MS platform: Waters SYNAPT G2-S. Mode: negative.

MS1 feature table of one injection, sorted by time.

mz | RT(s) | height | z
230.140 | 361 | 8.5e2 | -
409.187 | 361 | 7.2e2 | -
199.098 | 361 | 6.9e2 | -
797.151 | 361 | 4.3e2 | -
181.050 | 361 | 3.7e2 | -
330.843 | 361 | 3.5e2 | -
297.171 | 361 | 3.4e2 | -
259.995 | 361 | 2.5e2 | -
281.139 | 362 | 2.8e3 | -
431.229 | 362 | 2.2e3 | -
273.171 | 362 | 1.6e3 | -
445.245 | 362 | 1.2e3 | -
432.226 | 362 | 1.2e3 | -
411.204 | 362 | 1.1e3 | 1
255.160 | 362 | 9.5e2 | -
557.135 | 362 | 9.1e2 | -
367.177 | 362 | 8.6e2 | -
354.989 | 362 | 7.9e2 | -
452.958 | 362 | 6.7e2 | -
321.092 | 362 | 6.5e2 | -
214.965 | 362 | 6.3e2 | -
365.034 | 362 | 6.0e2 | -
285.080 | 362 | 5.5e2 | -
411.167 | 362 | 4.6e2 | -
336.008 | 362 | 3.5e2 | -
358.134 | 363 | 3.2e3 | -
447.130 | 363 | 2.4e3 | -
388.180 | 363 | 1.8e3 | -
509.169 | 363 | 1.5e3 | -
385.187 | 363 | 1.5e3 | -
332.118 | 363 | 1.4e3 | -
116.035 | 363 | 1.4e3 | -
375.203 | 363 | 1.1e3 | -
373.187 | 363 | 8.2e2 | -
487.187 | 363 | 8.1e2 | -
364.181 | 363 | 7.7e2 | -
455.192 | 363 | 6.7e2 | -
250.112 | 363 | 6.4e2 | -
459.226 | 363 | 5.2e2 | -
387.167 | 364 | 3.9e3 | -
441.213 | 364 | 7.6e2 | -
270.170 | 364 | 6.3e2 | -
417.212 | 364 | 5.6e2 | -
507.153 | 365 | 1.3e3 | -
457.208 | 365 | 8.4e2 | -
441.042 | 365 | 5.5e2 | -
438.911 | 366 | 1.5e3 | -
438.766 | 366 | 1.3e3 | -
444.962 | 366 | 8.5e2 | -
445.159 | 366 | 8.5e2 | -
346.133 | 366 | 7.8e2 | -
438.701 | 366 | 6.4e2 | -
240.124 | 366 | 6.2e2 | -
434.988 | 366 | 5.2e2 | -
438.868 | 367 | 1.4e3 | -
439.159 | 367 | 1.1e3 | -
690.318 | 367 | 9.6e2 | -
438.962 | 367 | 8.7e2 | -
438.924 | 367 | 7.9e2 | 3
439.075 | 367 | 7.2e2 | -
438.711 | 367 | 6.9e2 | -
438.645 | 367 | 6.1e2 | 2
445.019 | 367 | 6.0e2 | -
909.236 | 367 | 3.7e2 | -
239.092 | 368 | 1.6e3 | -
438.884 | 368 | 9.7e2 | -
439.347 | 368 | 8.9e2 | -
439.056 | 368 | 6.7e2 | -
909.707 | 368 | 5.6e2 | -
690.347 | 368 | 5.3e2 | -
909.293 | 368 | 4.7e2 | -
438.115 | 368 | 4.7e2 | -
698.383 | 368 | 3.3e2 | -
438.983 | 369 | 8.3e2 | -
438.970 | 369 | 7.8e2 | -
445.372 | 369 | 6.2e2 | -
437.961 | 369 | 5.9e2 | -
690.043 | 369 | 5.6e2 | -
437.797 | 369 | 5.4e2 | -
445.078 | 369 | 4.9e2 | -
444.141 | 369 | 3.6e2 | -
439.180 | 371 | 7.9e2 | -
445.094 | 371 | 4.9e2 | -
441.173 | 371 | 3.9e2 | -
451.259 | 371 | 3.6e2 | -
431.228 | 372 | 2.4e3 | -
273.171 | 372 | 1.4e3 | -
489.105 | 372 | 1.1e3 | -
495.225 | 372 | 1.1e3 | -
201.113 | 373 | 3.0e3 | -
169.123 | 373 | 1.6e3 | -
386.165 | 373 | 7.6e2 | -
557.132 | 373 | 5.1e2 | -
217.017 | 373 | 5.0e2 | -
283.155 | 373 | 4.4e2 | -
387.166 | 374 | 2.2e3 | -
489.068 | 375 | 2.6e3 | -
348.149 | 375 | 1.7e3 | -
411.202 | 375 | 1.3e3 | -
232.976 | 375 | 1.3e3 | -
